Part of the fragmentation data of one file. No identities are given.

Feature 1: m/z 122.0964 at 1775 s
strong (>30%): 122.0964
